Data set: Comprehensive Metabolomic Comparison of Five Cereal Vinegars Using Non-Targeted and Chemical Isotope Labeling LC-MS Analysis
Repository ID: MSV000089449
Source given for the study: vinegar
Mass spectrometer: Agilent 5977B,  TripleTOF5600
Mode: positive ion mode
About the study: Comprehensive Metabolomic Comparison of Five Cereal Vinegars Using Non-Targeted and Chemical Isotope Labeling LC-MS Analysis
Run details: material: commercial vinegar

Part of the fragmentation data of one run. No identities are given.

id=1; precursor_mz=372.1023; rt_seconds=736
mass: 267.998 height: 100
mass: 73.048 height: 50
mass: 356.076 height: 44
mass: 250.962 height: 40
mass: 266.999 height: 37
mass: 275.109 height: 34
mass: 249.992 height: 34
mass: 266.016 height: 21
mass: 251.967 height: 20
mass: 282.050 height: 19
mass: 281.063 height: 15
mass: 86.098 height: 13
mass: 356.057 height: 12
mass: 251.980 height: 11
mass: 74.049 height: 9
mass: 325.999 height: 7
mass: 267.060 height: 7
mass: 222.086 height: 6

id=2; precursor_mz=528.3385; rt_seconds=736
mass: 215.138 height: 100
mass: 70.067 height: 17
mass: 197.131 height: 16
mass: 510.298 height: 15
mass: 187.104 height: 13
mass: 510.183 height: 12
mass: 352.140 height: 12
mass: 296.186 height: 11
mass: 314.215 height: 10
mass: 86.096 height: 7
mass: 228.135 height: 6
mass: 272.162 height: 5
mass: 362.156 height: 5
mass: 229.143 height: 5
mass: 187.136 height: 5
mass: 510.241 height: 5
mass: 510.261 height: 5
mass: 368.154 height: 4

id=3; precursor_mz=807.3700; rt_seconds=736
mass: 582.248 height: 100
mass: 374.168 height: 100
mass: 582.276 height: 73
mass: 227.103 height: 66
mass: 452.223 height: 59
mass: 434.203 height: 34
mass: 493.198 height: 34
mass: 471.235 height: 33
mass: 263.140 height: 31
mass: 453.213 height: 30
mass: 493.228 height: 28
mass: 199.109 height: 27
mass: 599.268 height: 26
mass: 264.147 height: 23
mass: 472.207 height: 22
mass: 356.181 height: 21
mass: 336.180 height: 21
mass: 554.270 height: 21

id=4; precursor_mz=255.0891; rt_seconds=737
mass: 84.046 height: 100
mass: 70.069 height: 96
mass: 188.037 height: 87
mass: 136.006 height: 70
mass: 138.023 height: 48
mass: 198.023 height: 39
mass: 163.015 height: 36
mass: 56.969 height: 35
mass: 154.020 height: 33
mass: 96.987 height: 33
mass: 247.040 height: 30
mass: 153.031 height: 29
mass: 120.080 height: 24
mass: 124.006 height: 21
mass: 237.049 height: 21
mass: 156.036 height: 19
mass: 105.998 height: 19
mass: 219.053 height: 17

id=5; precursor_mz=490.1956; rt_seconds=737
mass: 465.188 height: 100
mass: 263.139 height: 58
mass: 181.099 height: 25
mass: 70.066 height: 24
mass: 398.144 height: 21
mass: 368.134 height: 21
mass: 120.082 height: 21
mass: 116.072 height: 20
mass: 265.143 height: 19
mass: 255.084 height: 16
mass: 209.097 height: 16
mass: 339.099 height: 15
mass: 373.160 height: 14
mass: 249.057 height: 13
mass: 301.090 height: 13
mass: 247.031 height: 11
mass: 188.039 height: 10
mass: 463.145 height: 10

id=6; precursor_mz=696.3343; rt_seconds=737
mass: 581.274 height: 100
mass: 696.326 height: 84
mass: 226.119 height: 53
mass: 341.180 height: 36
mass: 470.246 height: 35
mass: 488.247 height: 26
mass: 373.188 height: 25
mass: 482.216 height: 18
mass: 262.154 height: 17
mass: 369.145 height: 14
mass: 213.122 height: 12
mass: 70.067 height: 11
mass: 553.276 height: 11
mass: 120.079 height: 9
mass: 115.086 height: 9
mass: 324.152 height: 9
mass: 678.311 height: 8
mass: 245.126 height: 8

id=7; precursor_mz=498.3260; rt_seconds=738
mass: 263.138 height: 100
mass: 355.232 height: 72
mass: 254.147 height: 68
mass: 255.133 height: 54
mass: 481.162 height: 49
mass: 70.067 height: 43
mass: 177.054 height: 42
mass: 481.134 height: 37
mass: 144.103 height: 32
mass: 234.112 height: 30
mass: 199.184 height: 28
mass: 390.109 height: 27
mass: 86.098 height: 26
mass: 84.046 height: 22
mass: 271.051 height: 22
mass: 101.073 height: 21
mass: 181.090 height: 16
mass: 269.030 height: 15

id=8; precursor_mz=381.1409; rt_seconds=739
mass: 335.151 height: 100
mass: 317.121 height: 94
mass: 363.125 height: 73
mass: 273.102 height: 60
mass: 249.096 height: 40
mass: 315.105 height: 39
mass: 363.143 height: 38
mass: 220.096 height: 38
mass: 275.104 height: 30
mass: 323.106 height: 26
mass: 275.127 height: 24
mass: 246.118 height: 23
mass: 245.111 height: 23
mass: 305.076 height: 19
mass: 303.085 height: 19
mass: 303.156 height: 19
mass: 276.098 height: 18
mass: 274.172 height: 18

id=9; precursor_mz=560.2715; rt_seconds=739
mass: 263.140 height: 100
mass: 560.268 height: 40
mass: 279.133 height: 25
mass: 471.229 height: 24
mass: 70.068 height: 22
mass: 542.251 height: 17
mass: 177.055 height: 11
mass: 181.095 height: 10
mass: 240.082 height: 8
mass: 336.150 height: 7
mass: 245.120 height: 6
mass: 514.274 height: 6
mass: 120.078 height: 6
mass: 209.091 height: 6
mass: 447.228 height: 6
mass: 145.030 height: 5
mass: 321.170 height: 5
mass: 488.146 height: 4

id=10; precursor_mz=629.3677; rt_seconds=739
mass: 401.225 height: 100
mass: 301.152 height: 94
mass: 629.366 height: 86
mass: 229.152 height: 71
mass: 302.153 height: 55
mass: 159.112 height: 54
mass: 400.223 height: 44
mass: 186.126 height: 28
mass: 372.226 height: 28
mass: 230.155 height: 28
mass: 187.106 height: 26
mass: 188.109 height: 25
mass: 373.241 height: 22
mass: 383.191 height: 21
mass: 400.204 height: 19
mass: 160.117 height: 19
mass: 611.316 height: 17
mass: 169.097 height: 13

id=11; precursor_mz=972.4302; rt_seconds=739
mass: 263.140 height: 100
mass: 472.224 height: 67
mass: 955.387 height: 60
mass: 471.231 height: 58
mass: 353.173 height: 33
mass: 711.305 height: 32
mass: 955.425 height: 30
mass: 471.210 height: 26
mass: 955.485 height: 24
mass: 264.137 height: 23
mass: 955.333 height: 19
mass: 493.185 height: 19
mass: 245.109 height: 19
mass: 972.445 height: 19
mass: 683.292 height: 18
mass: 467.265 height: 17
mass: 502.174 height: 16
mass: 955.526 height: 15

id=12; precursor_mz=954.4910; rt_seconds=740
mass: 263.140 height: 100
mass: 471.224 height: 54
mass: 954.488 height: 40
mass: 484.277 height: 40
mass: 353.183 height: 33
mass: 325.187 height: 13
mass: 245.187 height: 10
mass: 240.099 height: 8
mass: 466.268 height: 5
mass: 209.090 height: 3
mass: 86.098 height: 3

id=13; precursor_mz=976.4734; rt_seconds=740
mass: 506.259 height: 100
mass: 493.206 height: 78
mass: 976.463 height: 35
mass: 263.138 height: 10
mass: 393.173 height: 6
mass: 505.264 height: 5
mass: 264.143 height: 4

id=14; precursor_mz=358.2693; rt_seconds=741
mass: 86.098 height: 100
mass: 199.181 height: 65
mass: 227.175 height: 15
mass: 245.186 height: 13
mass: 69.073 height: 8
mass: 70.067 height: 5
mass: 341.091 height: 4
mass: 212.066 height: 3

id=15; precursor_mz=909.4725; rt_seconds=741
mass: 439.282 height: 100
mass: 263.138 height: 39
mass: 471.223 height: 28
mass: 909.463 height: 23
mass: 231.167 height: 18
mass: 324.229 height: 14
mass: 211.143 height: 9
mass: 280.166 height: 5
mass: 229.155 height: 4
mass: 209.092 height: 4
mass: 421.244 height: 4
mass: 183.146 height: 3
mass: 393.247 height: 3

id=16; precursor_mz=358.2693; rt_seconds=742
mass: 86.097 height: 100
mass: 199.178 height: 74
mass: 227.176 height: 23
mass: 245.185 height: 18
mass: 69.071 height: 12
mass: 257.197 height: 4
mass: 70.067 height: 3

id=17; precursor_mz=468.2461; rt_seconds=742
mass: 468.245 height: 100
mass: 177.055 height: 36
mass: 204.102 height: 26
mass: 322.209 height: 21
mass: 451.221 height: 21
mass: 147.044 height: 20
mass: 145.030 height: 13
mass: 451.200 height: 8
mass: 292.199 height: 8
mass: 241.153 height: 7
mass: 248.124 height: 7
mass: 119.048 height: 7
mass: 450.232 height: 5
mass: 294.129 height: 4
mass: 360.108 height: 3
mass: 244.123 height: 3
mass: 91.056 height: 3
mass: 221.132 height: 2

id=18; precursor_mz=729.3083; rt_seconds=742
mass: 263.139 height: 100
mass: 729.306 height: 82
mass: 338.139 height: 19
mass: 467.179 height: 12
mass: 241.083 height: 11
mass: 259.094 height: 11
mass: 209.092 height: 8
mass: 181.096 height: 8
mass: 70.067 height: 7
mass: 683.296 height: 7
mass: 356.146 height: 6
mass: 711.294 height: 6
mass: 564.228 height: 5
mass: 467.150 height: 4
mass: 521.225 height: 4
mass: 292.132 height: 3
mass: 360.189 height: 3

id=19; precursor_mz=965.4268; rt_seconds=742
mass: 494.208 height: 100
mass: 495.212 height: 71
mass: 965.420 height: 67
mass: 493.206 height: 52
mass: 757.308 height: 6
mass: 346.138 height: 4
mass: 347.137 height: 4

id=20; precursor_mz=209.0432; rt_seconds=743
mass: 141.019 height: 100
mass: 113.026 height: 36
mass: 91.056 height: 14
mass: 57.036 height: 13
mass: 77.044 height: 12
mass: 67.018 height: 10
mass: 153.053 height: 7
mass: 136.119 height: 7
mass: 191.073 height: 6
mass: 166.023 height: 4
mass: 128.065 height: 3
mass: 55.023 height: 3

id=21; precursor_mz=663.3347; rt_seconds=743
mass: 279.133 height: 100
mass: 663.343 height: 79
mass: 272.122 height: 65
mass: 385.208 height: 55
mass: 226.117 height: 48
mass: 476.250 height: 44
mass: 646.369 height: 39
mass: 421.244 height: 31
mass: 130.086 height: 30
mass: 477.231 height: 30
mass: 245.121 height: 26
mass: 393.261 height: 24
mass: 185.089 height: 22
mass: 70.068 height: 22
mass: 217.131 height: 16
mass: 303.152 height: 16
mass: 421.256 height: 15
mass: 570.299 height: 14

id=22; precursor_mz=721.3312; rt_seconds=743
mass: 721.333 height: 100
mass: 471.225 height: 21
mass: 263.138 height: 13
mass: 509.157 height: 9
mass: 424.211 height: 9
mass: 493.209 height: 8
mass: 348.154 height: 8
mass: 525.118 height: 7
mass: 273.027 height: 7
mass: 266.106 height: 7
mass: 318.136 height: 6
mass: 244.146 height: 5
mass: 181.098 height: 4
mass: 251.129 height: 3
mass: 251.151 height: 3
mass: 177.060 height: 3
mass: 703.355 height: 3
mass: 245.119 height: 2

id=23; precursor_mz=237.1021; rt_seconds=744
mass: 237.100 height: 100
mass: 222.077 height: 46
mass: 235.088 height: 25
mass: 221.071 height: 17
mass: 210.085 height: 11
mass: 219.084 height: 10
mass: 167.076 height: 9
mass: 192.073 height: 9
mass: 166.063 height: 7
mass: 207.086 height: 7
mass: 91.057 height: 7
mass: 115.055 height: 6
mass: 209.099 height: 6
mass: 218.081 height: 5
mass: 182.093 height: 5
mass: 180.077 height: 5
mass: 193.084 height: 5
mass: 205.075 height: 5

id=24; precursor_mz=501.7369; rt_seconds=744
mass: 381.146 height: 100
mass: 192.099 height: 48
mass: 381.165 height: 34
mass: 136.075 height: 27
mass: 265.112 height: 26
mass: 342.187 height: 21
mass: 110.074 height: 20
mass: 237.119 height: 18
mass: 256.109 height: 15
mass: 391.123 height: 14
mass: 86.095 height: 13
mass: 237.133 height: 11
mass: 230.087 height: 10
mass: 501.736 height: 10
mass: 174.086 height: 9
mass: 335.141 height: 8
mass: 247.111 height: 7
mass: 229.115 height: 7

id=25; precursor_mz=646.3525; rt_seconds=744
mass: 226.119 height: 100
mass: 393.246 height: 60
mass: 421.239 height: 58
mass: 209.090 height: 18
mass: 518.289 height: 18
mass: 308.166 height: 15
mass: 280.163 height: 13
mass: 70.067 height: 12
mass: 339.197 height: 12
mass: 181.100 height: 11
mass: 185.158 height: 11
mass: 72.084 height: 7
mass: 628.217 height: 7
mass: 628.256 height: 7
mass: 86.099 height: 7
mass: 213.122 height: 6
mass: 509.240 height: 5
mass: 438.111 height: 3

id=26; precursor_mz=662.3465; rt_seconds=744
mass: 476.243 height: 100
mass: 662.350 height: 57
mass: 217.132 height: 28
mass: 587.323 height: 24
mass: 302.152 height: 23
mass: 401.224 height: 18
mass: 373.226 height: 17
mass: 245.127 height: 15
mass: 317.134 height: 10
mass: 569.302 height: 9
mass: 389.193 height: 8
mass: 70.070 height: 7
mass: 644.281 height: 7
mass: 470.237 height: 7
mass: 458.231 height: 5
mass: 159.114 height: 4
mass: 488.235 height: 4
mass: 304.172 height: 4

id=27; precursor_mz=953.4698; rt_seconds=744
mass: 953.471 height: 100
mass: 469.242 height: 70
mass: 244.130 height: 37
mass: 710.348 height: 33
mass: 729.364 height: 28
mass: 226.121 height: 16
mass: 486.242 height: 15
mass: 483.249 height: 14
mass: 322.176 height: 8
mass: 452.222 height: 8
mass: 515.188 height: 7
mass: 807.415 height: 7
mass: 457.235 height: 7
mass: 599.322 height: 6
mass: 515.212 height: 5
mass: 233.129 height: 4
mass: 485.243 height: 4
mass: 493.190 height: 4

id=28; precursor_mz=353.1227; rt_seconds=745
mass: 219.066 height: 100
mass: 155.042 height: 74
mass: 131.047 height: 59
mass: 221.049 height: 53
mass: 103.053 height: 46
mass: 231.063 height: 42
mass: 175.078 height: 42
mass: 115.053 height: 38
mass: 229.046 height: 36
mass: 186.023 height: 33
mass: 131.054 height: 32
mass: 335.149 height: 29
mass: 335.223 height: 29
mass: 146.035 height: 29
mass: 144.056 height: 29
mass: 243.070 height: 25
mass: 228.042 height: 24
mass: 205.055 height: 23

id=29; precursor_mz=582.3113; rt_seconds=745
mass: 435.258 height: 100
mass: 407.261 height: 98
mass: 199.178 height: 52
mass: 582.303 height: 52
mass: 86.097 height: 44
mass: 294.180 height: 28
mass: 261.143 height: 25
mass: 227.172 height: 22
mass: 181.099 height: 19
mass: 419.198 height: 17
mass: 209.089 height: 15
mass: 564.289 height: 14
mass: 322.174 height: 9
mass: 148.060 height: 7
mass: 374.240 height: 7
mass: 356.218 height: 7
mass: 564.213 height: 7
mass: 198.128 height: 6

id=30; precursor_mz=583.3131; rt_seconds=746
mass: 436.271 height: 100
mass: 408.262 height: 68
mass: 86.098 height: 56
mass: 199.177 height: 50
mass: 229.157 height: 49
mass: 435.253 height: 45
mass: 408.275 height: 44
mass: 209.095 height: 37
mass: 339.211 height: 24
mass: 511.178 height: 20
mass: 468.256 height: 19
mass: 294.185 height: 19
mass: 70.070 height: 18
mass: 407.257 height: 18
mass: 87.099 height: 17
mass: 468.300 height: 14
mass: 261.150 height: 14
mass: 200.190 height: 14

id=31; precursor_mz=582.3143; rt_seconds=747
mass: 407.263 height: 100
mass: 435.260 height: 84
mass: 199.180 height: 53
mass: 86.098 height: 36
mass: 209.092 height: 26
mass: 227.176 height: 21
mass: 244.127 height: 19
mass: 294.183 height: 18
mass: 564.212 height: 17
mass: 374.229 height: 16
mass: 261.143 height: 16
mass: 181.096 height: 13
mass: 564.316 height: 11
mass: 322.170 height: 11
mass: 177.058 height: 11
mass: 222.070 height: 8
mass: 294.169 height: 8
mass: 130.045 height: 8

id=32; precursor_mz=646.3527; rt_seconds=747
mass: 226.115 height: 100
mass: 421.241 height: 57
mass: 393.255 height: 52
mass: 646.361 height: 39
mass: 280.161 height: 34
mass: 490.282 height: 18
mass: 339.204 height: 16
mass: 86.100 height: 15
mass: 169.133 height: 14
mass: 70.068 height: 14
mass: 245.113 height: 12
mass: 185.160 height: 11
mass: 72.084 height: 10
mass: 271.166 height: 8
mass: 626.266 height: 8
mass: 549.221 height: 7
mass: 325.192 height: 7
mass: 484.203 height: 7

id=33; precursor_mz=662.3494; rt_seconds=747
mass: 476.251 height: 100
mass: 662.347 height: 70
mass: 217.132 height: 26
mass: 302.143 height: 18
mass: 587.328 height: 16
mass: 245.133 height: 15
mass: 373.223 height: 13
mass: 569.296 height: 10
mass: 304.162 height: 10
mass: 587.288 height: 8
mass: 401.224 height: 8
mass: 245.120 height: 8
mass: 379.197 height: 8
mass: 401.205 height: 8
mass: 644.288 height: 5
mass: 328.152 height: 5
mass: 213.119 height: 5
mass: 70.065 height: 5

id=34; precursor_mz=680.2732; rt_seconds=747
mass: 309.092 height: 100
mass: 177.055 height: 98
mass: 441.130 height: 17
mass: 145.028 height: 13
mass: 547.269 height: 7
mass: 441.151 height: 7
mass: 441.258 height: 6
mass: 405.123 height: 5
mass: 195.057 height: 4
mass: 501.126 height: 3

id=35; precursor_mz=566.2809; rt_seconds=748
mass: 338.135 height: 100
mass: 423.221 height: 67
mass: 451.207 height: 56
mass: 566.279 height: 37
mass: 548.140 height: 21
mass: 451.236 height: 20
mass: 525.137 height: 18
mass: 84.049 height: 12
mass: 181.098 height: 12
mass: 229.156 height: 10
mass: 310.140 height: 9
mass: 209.086 height: 9
mass: 530.197 height: 9
mass: 102.060 height: 9
mass: 70.068 height: 9
mass: 390.107 height: 8
mass: 343.109 height: 7
mass: 215.140 height: 6

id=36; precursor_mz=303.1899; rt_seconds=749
mass: 144.099 height: 100
mass: 72.082 height: 56
mass: 86.096 height: 23
mass: 132.098 height: 17
mass: 55.058 height: 15
mass: 213.047 height: 9
mass: 285.131 height: 8
mass: 158.093 height: 7
mass: 257.124 height: 6
mass: 257.090 height: 5
mass: 70.066 height: 5
mass: 187.079 height: 4
mass: 180.081 height: 4
mass: 167.073 height: 4

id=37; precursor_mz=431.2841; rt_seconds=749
mass: 173.127 height: 100
mass: 201.121 height: 47
mass: 231.170 height: 45
mass: 72.083 height: 22
mass: 86.097 height: 19
mass: 300.187 height: 16
mass: 413.177 height: 6
mass: 272.171 height: 6
mass: 170.056 height: 6
mass: 70.068 height: 5
mass: 132.102 height: 5
mass: 431.290 height: 4
mass: 128.103 height: 4
mass: 199.098 height: 4
mass: 194.096 height: 4
mass: 311.097 height: 3
mass: 168.051 height: 3
mass: 128.114 height: 3

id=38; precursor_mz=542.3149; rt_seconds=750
mass: 229.154 height: 100
mass: 542.311 height: 16
mass: 70.066 height: 13
mass: 215.099 height: 9
mass: 328.219 height: 8
mass: 72.083 height: 8
mass: 524.298 height: 7
mass: 187.103 height: 6
mass: 314.170 height: 5
mass: 169.092 height: 4
mass: 312.176 height: 4
mass: 383.240 height: 3
mass: 427.230 height: 3
mass: 298.104 height: 3

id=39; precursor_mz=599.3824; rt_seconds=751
mass: 199.179 height: 100
mass: 358.268 height: 99
mass: 360.193 height: 93
mass: 263.138 height: 80
mass: 227.172 height: 78
mass: 466.306 height: 61
mass: 356.219 height: 48
mass: 371.238 height: 40
mass: 272.137 height: 36
mass: 195.084 height: 35
mass: 581.286 height: 34
mass: 86.097 height: 34
mass: 484.308 height: 33
mass: 254.147 height: 30
mass: 242.126 height: 30
mass: 271.148 height: 30
mass: 326.198 height: 30
mass: 438.300 height: 30

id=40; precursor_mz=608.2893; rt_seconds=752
mass: 263.140 height: 100
mass: 229.083 height: 20
mass: 70.067 height: 12
mass: 328.151 height: 9
mass: 185.052 height: 5
mass: 362.201 height: 5
mass: 328.132 height: 4
mass: 461.088 height: 4
mass: 329.158 height: 4
mass: 219.098 height: 3
mass: 148.058 height: 3
mass: 236.980 height: 3
mass: 247.089 height: 3

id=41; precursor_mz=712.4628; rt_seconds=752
mass: 199.180 height: 100
mass: 227.179 height: 80
mass: 359.266 height: 73
mass: 358.261 height: 54
mass: 200.181 height: 43
mass: 355.210 height: 34
mass: 380.252 height: 30
mass: 228.170 height: 28
mass: 245.190 height: 22
mass: 622.208 height: 20
mass: 213.121 height: 18
mass: 471.254 height: 18
mass: 86.097 height: 17
mass: 434.066 height: 17
mass: 694.353 height: 16
mass: 355.125 height: 15
mass: 306.197 height: 14
mass: 375.213 height: 12

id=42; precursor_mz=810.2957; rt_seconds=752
mass: 309.099 height: 100
mass: 177.055 height: 65
mass: 792.306 height: 17
mass: 493.211 height: 10
mass: 145.028 height: 10
mass: 453.254 height: 10
mass: 453.283 height: 8
mass: 441.130 height: 8
mass: 380.261 height: 7
mass: 581.274 height: 7
mass: 553.267 height: 7
mass: 213.124 height: 7
mass: 810.303 height: 7
mass: 793.408 height: 6
mass: 373.191 height: 6
mass: 483.164 height: 5
mass: 453.203 height: 5
mass: 229.158 height: 5

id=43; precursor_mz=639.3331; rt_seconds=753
mass: 524.269 height: 100
mass: 395.228 height: 69
mass: 367.232 height: 47
mass: 86.097 height: 28
mass: 243.133 height: 26
mass: 227.100 height: 23
mass: 639.339 height: 22
mass: 254.151 height: 11
mass: 245.111 height: 7
mass: 496.281 height: 6
mass: 367.255 height: 5
mass: 522.610 height: 5
mass: 621.314 height: 5
mass: 209.098 height: 5
mass: 116.069 height: 4
mass: 340.185 height: 4
mass: 621.268 height: 3
mass: 181.099 height: 3

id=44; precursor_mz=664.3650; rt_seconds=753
mass: 436.215 height: 100
mass: 549.303 height: 95
mass: 169.133 height: 35
mass: 408.228 height: 24
mass: 337.152 height: 19
mass: 197.126 height: 12
mass: 240.101 height: 11
mass: 664.363 height: 9
mass: 425.279 height: 8
mass: 70.068 height: 8
mass: 434.826 height: 8
mass: 229.153 height: 6
mass: 310.215 height: 6
mass: 421.244 height: 5
mass: 376.179 height: 4
mass: 647.264 height: 4
mass: 391.203 height: 4
mass: 521.296 height: 4

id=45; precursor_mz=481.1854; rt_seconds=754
mass: 137.058 height: 100
mass: 481.190 height: 49
mass: 265.078 height: 35
mass: 285.103 height: 31
mass: 222.099 height: 29
mass: 401.137 height: 23
mass: 421.171 height: 20
mass: 285.118 height: 20
mass: 297.106 height: 13
mass: 297.123 height: 13
mass: 290.094 height: 13
mass: 463.148 height: 12
mass: 463.184 height: 12
mass: 389.108 height: 11
mass: 122.039 height: 11
mass: 70.064 height: 11
mass: 269.051 height: 10
mass: 263.134 height: 9

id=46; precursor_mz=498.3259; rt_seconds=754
mass: 229.153 height: 100
mass: 70.067 height: 20
mass: 143.117 height: 15
mass: 171.113 height: 12
mass: 244.128 height: 11
mass: 452.165 height: 10
mass: 169.139 height: 9
mass: 361.297 height: 9
mass: 480.279 height: 8
mass: 72.084 height: 6
mass: 383.233 height: 6
mass: 366.123 height: 6
mass: 328.225 height: 6
mass: 197.128 height: 5
mass: 303.098 height: 5
mass: 300.062 height: 5
mass: 286.182 height: 5
mass: 273.078 height: 5

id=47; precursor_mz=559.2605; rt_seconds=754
mass: 315.144 height: 100
mass: 315.158 height: 69
mass: 541.168 height: 66
mass: 86.093 height: 59
mass: 327.101 height: 51
mass: 523.231 height: 48
mass: 70.069 height: 47
mass: 442.185 height: 44
mass: 429.215 height: 44
mass: 230.112 height: 43
mass: 309.134 height: 37
mass: 154.082 height: 35
mass: 541.293 height: 33
mass: 501.240 height: 32
mass: 143.120 height: 25
mass: 288.188 height: 24
mass: 229.141 height: 21
mass: 126.056 height: 16

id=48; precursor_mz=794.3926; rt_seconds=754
mass: 471.210 height: 100
mass: 794.387 height: 100
mass: 245.112 height: 88
mass: 227.102 height: 24
mass: 213.126 height: 21
mass: 338.156 height: 21
mass: 550.272 height: 15
mass: 70.068 height: 14
mass: 214.123 height: 14
mass: 679.372 height: 10
mass: 776.374 height: 10
mass: 337.134 height: 9
mass: 337.154 height: 9
mass: 199.103 height: 8
mass: 553.293 height: 8
mass: 214.138 height: 8
mass: 642.234 height: 8
mass: 581.285 height: 7

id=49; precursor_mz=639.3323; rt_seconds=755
mass: 524.271 height: 100
mass: 367.233 height: 67
mass: 395.234 height: 64
mass: 639.326 height: 41
mass: 243.135 height: 31
mass: 227.098 height: 31
mass: 86.098 height: 24
mass: 177.051 height: 22
mass: 312.105 height: 20
mass: 310.096 height: 15
mass: 178.058 height: 14
mass: 199.185 height: 12
mass: 254.150 height: 12
mass: 247.114 height: 9
mass: 282.148 height: 8
mass: 311.099 height: 8
mass: 309.101 height: 8
mass: 399.162 height: 8

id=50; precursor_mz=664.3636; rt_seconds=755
mass: 436.215 height: 100
mass: 549.296 height: 91
mass: 169.132 height: 45
mass: 408.224 height: 36
mass: 197.129 height: 21
mass: 337.144 height: 20
mass: 310.213 height: 16
mass: 425.281 height: 11
mass: 240.097 height: 10
mass: 229.157 height: 8
mass: 70.065 height: 8
mass: 646.341 height: 7
mass: 292.126 height: 7
mass: 521.311 height: 6
mass: 309.157 height: 6
mass: 495.198 height: 6
mass: 646.275 height: 5
mass: 116.070 height: 4

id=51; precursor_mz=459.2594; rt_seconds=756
mass: 245.127 height: 100
mass: 459.254 height: 84
mass: 217.136 height: 66
mass: 177.054 height: 55
mass: 70.068 height: 46
mass: 344.192 height: 38
mass: 120.082 height: 34
mass: 215.137 height: 29
mass: 145.029 height: 26
mass: 197.123 height: 25
mass: 344.211 height: 23
mass: 229.115 height: 21
mass: 187.101 height: 21
mass: 309.101 height: 20
mass: 169.128 height: 20
mass: 72.082 height: 19
mass: 86.099 height: 17
mass: 217.117 height: 17

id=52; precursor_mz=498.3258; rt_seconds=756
mass: 229.158 height: 100
mass: 498.326 height: 22
mass: 143.114 height: 21
mass: 171.115 height: 19
mass: 70.066 height: 17
mass: 328.212 height: 16
mass: 339.133 height: 12
mass: 270.156 height: 11
mass: 270.181 height: 11
mass: 302.155 height: 9
mass: 296.148 height: 9
mass: 72.083 height: 9
mass: 333.082 height: 8
mass: 86.099 height: 8
mass: 183.150 height: 8
mass: 229.081 height: 7
mass: 226.121 height: 7
mass: 364.150 height: 6

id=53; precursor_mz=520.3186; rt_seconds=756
mass: 436.280 height: 100
mass: 466.293 height: 86
mass: 277.194 height: 50
mass: 307.198 height: 41
mass: 230.136 height: 39
mass: 325.211 height: 38
mass: 335.193 height: 38
mass: 407.229 height: 32
mass: 305.182 height: 31
mass: 317.190 height: 27
mass: 212.128 height: 25
mass: 502.305 height: 24
mass: 164.105 height: 24
mass: 173.094 height: 20
mass: 227.176 height: 17
mass: 196.136 height: 15
mass: 353.207 height: 14
mass: 407.243 height: 12

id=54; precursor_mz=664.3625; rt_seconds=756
mass: 549.292 height: 100
mass: 436.211 height: 70
mass: 169.132 height: 37
mass: 436.232 height: 33
mass: 408.217 height: 32
mass: 337.150 height: 31
mass: 310.213 height: 15
mass: 341.181 height: 14
mass: 197.125 height: 14
mass: 240.096 height: 13
mass: 664.366 height: 12
mass: 309.100 height: 11
mass: 309.152 height: 10
mass: 177.054 height: 10
mass: 646.243 height: 8
mass: 226.116 height: 7
mass: 521.299 height: 6
mass: 70.066 height: 6

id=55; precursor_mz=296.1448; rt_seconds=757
mass: 137.059 height: 100
mass: 237.122 height: 88
mass: 236.115 height: 82
mass: 222.102 height: 49
mass: 195.091 height: 36
mass: 168.084 height: 20
mass: 122.038 height: 19
mass: 221.093 height: 18
mass: 72.084 height: 13
mass: 167.076 height: 13
mass: 154.062 height: 8
mass: 94.041 height: 8
mass: 196.099 height: 8
mass: 250.134 height: 8
mass: 182.100 height: 8
mass: 117.055 height: 7
mass: 179.072 height: 7
mass: 235.106 height: 6

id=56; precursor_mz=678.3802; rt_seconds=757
mass: 244.130 height: 100
mass: 678.372 height: 55
mass: 147.077 height: 11
mass: 407.266 height: 10
mass: 435.266 height: 9
mass: 357.212 height: 8
mass: 294.180 height: 6
mass: 86.097 height: 5
mass: 322.173 height: 4
mass: 227.106 height: 4
mass: 70.066 height: 3
mass: 209.094 height: 3
mass: 130.050 height: 3

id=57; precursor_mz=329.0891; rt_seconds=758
mass: 177.055 height: 100
mass: 145.029 height: 94
mass: 98.978 height: 76
mass: 187.030 height: 64
mass: 170.997 height: 36
mass: 217.035 height: 35
mass: 117.034 height: 34
mass: 110.977 height: 29
mass: 89.039 height: 26
mass: 249.079 height: 22
mass: 307.056 height: 20
mass: 213.986 height: 16
mass: 185.994 height: 15
mass: 127.005 height: 15
mass: 233.015 height: 14
mass: 69.035 height: 14
mass: 152.986 height: 14
mass: 289.062 height: 13

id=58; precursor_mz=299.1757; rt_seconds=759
mass: 299.175 height: 100
mass: 151.122 height: 29
mass: 149.106 height: 16
mass: 163.120 height: 11
mass: 207.111 height: 8
mass: 150.115 height: 6
mass: 208.121 height: 6
mass: 164.129 height: 4
mass: 79.056 height: 4
mass: 103.054 height: 3
mass: 283.049 height: 3
mass: 153.037 height: 2
mass: 91.054 height: 2
mass: 133.071 height: 2
mass: 147.090 height: 2
mass: 135.090 height: 1
mass: 107.050 height: 1
mass: 123.088 height: 1

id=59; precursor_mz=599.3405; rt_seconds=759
mass: 272.124 height: 100
mass: 229.155 height: 84
mass: 371.189 height: 72
mass: 130.087 height: 42
mass: 185.093 height: 25
mass: 599.343 height: 22
mass: 328.219 height: 12
mass: 70.068 height: 10
mass: 244.124 height: 7
mass: 456.323 height: 7
mass: 197.086 height: 6
mass: 484.290 height: 6
mass: 581.252 height: 6
mass: 367.240 height: 6
mass: 227.104 height: 5
mass: 263.149 height: 5
mass: 226.116 height: 5
mass: 243.139 height: 5

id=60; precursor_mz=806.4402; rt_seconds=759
mass: 469.236 height: 100
mass: 354.175 height: 61
mass: 691.366 height: 49
mass: 806.437 height: 35
mass: 226.116 height: 20
mass: 244.126 height: 8
mass: 452.215 height: 6
mass: 582.317 height: 5
mass: 227.105 height: 5
mass: 336.158 height: 5
mass: 337.145 height: 4
mass: 582.338 height: 4
mass: 452.189 height: 4
mass: 243.149 height: 4
mass: 326.179 height: 3
mass: 467.258 height: 3
mass: 198.122 height: 3
